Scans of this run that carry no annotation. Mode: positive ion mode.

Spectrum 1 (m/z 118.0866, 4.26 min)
118.0879 999
82.9427 190

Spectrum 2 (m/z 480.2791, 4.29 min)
402.7104 999
131.0816 920
169.1208 894
171.1059 867
227.1307 854
140.0707 802
427.2771 776
284.0490 763
165.0864 749
465.2699 736

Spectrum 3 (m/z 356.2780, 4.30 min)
356.2793 999
140.1441 368
123.1153 334
235.0829 213
288.9555 204
183.0974 198
140.1742 189
264.2027 189
200.0789 176
251.0892 170

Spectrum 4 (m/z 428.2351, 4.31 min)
428.2348 999
393.2601 735
387.2047 656
229.1366 617
424.7169 617
349.2053 597
355.2155 568
181.0508 558
201.1291 558
351.2030 558

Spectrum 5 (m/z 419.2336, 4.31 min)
387.2372 999
417.2694 746
387.2765 644
97.1027 565
191.0171 536
401.1313 528
113.9680 514
193.1204 478
209.8400 478
171.1017 463

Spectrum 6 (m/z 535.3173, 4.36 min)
535.3253 999
533.3252 831
251.1271 623
344.1789 583
274.0216 543
151.1122 536
211.1726 519
315.1201 503
207.1333 488
475.2758 471

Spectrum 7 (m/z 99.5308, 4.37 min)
99.5301 999
96.5157 740
96.0067 663
88.0215 611
88.5248 586
79.7052 258
79.6785 241
79.2957 120

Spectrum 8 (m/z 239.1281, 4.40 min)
163.0747 999
117.0885 687
216.0973 676
105.0340 645
89.0624 624
223.1259 624
165.0455 583
223.1529 510
115.0764 489
166.0840 468

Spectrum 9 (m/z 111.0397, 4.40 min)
87.0051 999
88.0298 810
97.0300 755
91.0280 677
100.0433 322
100.0890 133

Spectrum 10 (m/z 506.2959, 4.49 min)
245.1355 999
227.1257 722
271.1725 554
102.0667 458
165.0863 458
289.1751 445
129.0547 438
179.1033 438
141.0865 432
228.1318 425

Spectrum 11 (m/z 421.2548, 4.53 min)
213.1152 999
387.2604 917
165.1221 903
350.2163 890
363.1686 890
419.2039 848
109.1017 766
248.0429 766
189.1122 753
384.1671 753

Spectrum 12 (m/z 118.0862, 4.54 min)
118.0881 999
87.7744 173
82.4419 166
100.0293 148

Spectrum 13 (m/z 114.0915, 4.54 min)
114.0908 999
90.1161 166

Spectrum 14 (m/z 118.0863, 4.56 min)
118.0851 999
108.0226 132

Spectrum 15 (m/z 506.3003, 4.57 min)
471.2645 999
227.1270 876
429.9686 513
239.1602 480
301.2141 435
89.0634 428
221.1381 415
245.1345 409
454.2599 409
133.0868 402

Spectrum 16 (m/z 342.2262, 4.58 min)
163.0737 999
228.1260 799
175.0743 669
324.2149 661
327.2309 622
125.0950 546
201.0528 546
326.2278 538
290.1808 530
193.1190 522

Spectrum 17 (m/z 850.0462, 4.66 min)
807.9955 999
809.0021 622
850.0387 601
583.9835 514
163.0646 507
307.1185 449
689.2549 449
284.9483 442
325.1106 434
165.0558 427

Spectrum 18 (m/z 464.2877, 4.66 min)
411.2359 999
167.1001 619
242.1579 609
333.1021 599
105.0746 589
336.9700 589
189.1161 569
283.1826 569
164.0816 549
245.1411 549

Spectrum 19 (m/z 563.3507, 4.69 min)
563.3567 999
381.2351 397
207.0674 370
89.0587 359
561.3875 359
349.1941 348
140.0683 320
341.2346 320
261.1451 309
133.0899 298

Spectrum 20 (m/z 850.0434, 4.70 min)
807.9970 999
850.0349 826
675.9999 645
346.1508 582
154.9310 551
742.7794 551
695.9877 535
521.2660 519
455.1755 503
539.7265 480

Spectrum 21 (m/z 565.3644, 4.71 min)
563.3337 999
563.3442 723
227.1289 429
305.1461 405
169.1285 380
187.0838 368
208.0582 368
489.3283 368
184.0724 355
249.1116 337

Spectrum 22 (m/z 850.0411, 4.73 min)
808.0005 999
365.2741 702
471.2192 536
366.2991 514
624.7109 478
252.1456 470
293.1507 470
307.2810 463
436.2738 463
145.1029 434

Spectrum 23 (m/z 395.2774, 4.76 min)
143.0865 999
125.0951 984
365.2895 952
330.2311 937
240.2313 874
393.2640 843
169.1622 796
191.1434 718
207.1275 672
377.2824 656

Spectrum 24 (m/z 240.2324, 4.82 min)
240.2349 999
105.0352 330
163.0757 312
109.0996 299
221.1085 277
230.0865 277
191.1076 158
220.8809 154
203.0365 26

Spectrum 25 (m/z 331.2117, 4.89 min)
149.0596 999
189.1107 705
295.2271 620
279.1922 522
164.1044 444
85.9993 438
128.0764 418
171.1009 405
107.0228 398
306.8849 398

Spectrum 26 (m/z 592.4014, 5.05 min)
227.1246 999
245.1320 675
539.3621 527
399.2454 416
440.2857 370
532.0372 333
188.0777 324
217.0101 319
137.1219 314
189.1088 278

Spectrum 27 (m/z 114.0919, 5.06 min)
114.0909 999
114.1107 225
114.0593 115

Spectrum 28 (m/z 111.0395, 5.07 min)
88.0261 999
96.0086 985
97.0281 970
91.0280 928
87.0033 828
91.9941 442

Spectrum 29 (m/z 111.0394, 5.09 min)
79.0163 999
91.0280 558
102.0335 516
97.0281 508
96.0106 433
87.0033 375
75.0231 366
99.8624 300
90.9598 275
101.1339 117

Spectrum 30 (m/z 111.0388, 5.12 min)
88.0261 999
86.9996 894
101.0420 237

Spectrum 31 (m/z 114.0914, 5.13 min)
114.0909 999
87.0422 222

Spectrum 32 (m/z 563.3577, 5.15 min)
563.3638 999
140.0660 644
251.1931 628
121.1053 532
543.3444 532
297.1636 516
227.1260 508
175.0902 500
275.1254 491
363.2256 491

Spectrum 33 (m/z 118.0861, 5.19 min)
118.0863 999
97.6185 15

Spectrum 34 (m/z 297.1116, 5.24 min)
297.1125 999
167.1463 636
278.2233 608
280.2163 518
133.0646 509
281.2622 500
257.2502 490
171.1121 472
239.1019 463
243.2077 463

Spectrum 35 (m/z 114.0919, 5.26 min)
114.0914 999
90.0218 155

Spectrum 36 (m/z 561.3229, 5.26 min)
275.1291 999
120.9528 577
495.0530 492
485.0284 476
525.3453 476
299.1820 461
121.0987 453
193.1218 446
277.1376 430
233.1574 423

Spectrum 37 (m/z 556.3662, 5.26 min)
270.1708 999
171.0991 483
99.0456 450
234.1876 443
279.2455 430
280.1897 410
288.2091 390
385.1926 384
382.2293 377
409.1748 377

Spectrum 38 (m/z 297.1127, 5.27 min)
277.2194 999
274.9205 835
233.1908 820
281.2722 820
133.1059 701
193.1163 701
279.1989 507
101.0579 492
147.1213 477
280.2662 447

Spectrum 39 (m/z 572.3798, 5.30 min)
171.0991 999
264.9754 559
297.1053 500
254.1951 413
399.2486 413
227.1829 406
387.2399 400
105.0678 380
259.1539 380
419.8147 373

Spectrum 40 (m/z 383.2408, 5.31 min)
383.2370 999
381.2668 793
295.1008 418
256.1418 412
351.2961 412
153.1423 381
307.1951 356
173.1543 350
208.1358 350
347.2392 350

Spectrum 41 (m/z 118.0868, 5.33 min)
118.0864 999
118.0360 143
116.9672 104
118.1116 37

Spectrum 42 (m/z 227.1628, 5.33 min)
90.9750 999
127.1132 525
208.1100 353
113.9659 301
211.1754 241
86.0989 52

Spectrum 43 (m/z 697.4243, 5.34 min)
189.1342 999
697.4272 723
161.1335 593
255.1407 593
143.1103 544
269.1664 544
291.1529 528
457.2012 503
419.2612 495
80.9488 471

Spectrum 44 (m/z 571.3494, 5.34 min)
227.1296 999
405.2758 483
438.2984 476
213.1096 456
335.3081 449
106.0892 416
153.0858 416
121.1009 402
329.1916 389
385.2553 389

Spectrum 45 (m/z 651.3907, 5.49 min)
326.1994 999
327.2061 176
183.1708 110
491.1332 79
207.1189 71
310.1733 59
635.4040 54
329.2060 54
649.3790 54
620.3560 53

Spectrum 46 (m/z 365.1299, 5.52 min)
365.1310 999
275.1527 709
329.2681 526
283.2458 312
136.9310 281
257.1437 272
347.3056 272
349.2198 272
181.9049 254
311.1797 250

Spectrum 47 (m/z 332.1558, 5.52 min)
149.0609 999
148.9884 506
299.2540 220
150.9863 195
151.0632 166
269.2933 166
270.2681 150
171.0990 148
289.8785 141
167.0039 129

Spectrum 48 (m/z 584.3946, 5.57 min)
284.1894 999
285.1918 390
225.2664 143
263.1277 126
207.0817 124
190.9538 123
143.1055 117
149.0615 117
95.0468 106
125.0951 104

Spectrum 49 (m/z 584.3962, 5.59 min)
284.1896 999
285.1907 388
301.2137 248
569.3723 157
287.1672 154
166.0891 145
495.3007 140
229.1197 138
493.3604 138
170.0994 136

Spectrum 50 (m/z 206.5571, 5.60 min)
105.0325 999
179.0011 460
197.0106 391
200.9825 312
161.0072 280
87.0440 248
189.1478 248
198.0174 233
197.0312 196
87.0570 116

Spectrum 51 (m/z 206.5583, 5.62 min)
206.5619 999
105.0332 791
204.0499 791
197.0172 492

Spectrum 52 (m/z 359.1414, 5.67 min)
339.2506 999
105.0346 954
341.1294 754
359.1384 651
164.0738 612
107.0712 464
101.0739 425
294.2543 412
135.1133 361
136.9217 361

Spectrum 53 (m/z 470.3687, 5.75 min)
453.3427 999
470.3702 486
446.1952 437
315.1658 416
432.2761 416
455.3328 416
468.3409 416
133.0853 395
279.2189 395
120.0879 389

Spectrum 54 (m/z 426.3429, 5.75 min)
409.3115 999
426.3419 262
409.3759 251
361.2468 231
143.1008 227
127.1109 223
235.1286 219
390.2618 204
331.0010 196
177.1109 184

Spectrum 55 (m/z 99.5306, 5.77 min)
88.0230 999
79.0180 765
97.0323 701

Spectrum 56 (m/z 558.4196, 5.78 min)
558.4236 999
133.0857 539
520.0007 446
89.0615 440
231.0919 420
385.1498 420
223.1470 406
549.5341 400
127.1109 393
123.0844 386

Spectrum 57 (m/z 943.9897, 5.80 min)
943.9876 999
307.1219 224
307.1811 221
655.3922 184
905.9678 184
363.2293 177
402.1321 173
435.2984 170
401.1321 166
519.0944 166

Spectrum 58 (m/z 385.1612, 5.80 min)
385.1603 999
305.2157 530
374.1842 469
157.1062 435
377.2166 435
152.0985 394
142.9377 380
369.2783 347
214.0479 340
349.3055 340

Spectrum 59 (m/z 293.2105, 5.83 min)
293.2130 999
133.1082 524
183.1081 483
135.1156 450
93.0687 442
149.0955 434
151.1366 426
221.1263 410
197.0758 393
259.1763 385

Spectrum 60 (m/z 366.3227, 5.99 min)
287.1929 999
306.1960 821
269.1860 809
348.2291 654
241.1381 630
270.1948 630
349.2885 583
243.1550 559
286.7969 559
288.1924 547

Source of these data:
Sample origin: Homo sapiens
Instrument: maXis
Method: C18 positive ESI, maXis Q-TOF
Time: week 9
Material: skin swab, Face
Clinical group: healthy
Treatment: personal products resumed
Title: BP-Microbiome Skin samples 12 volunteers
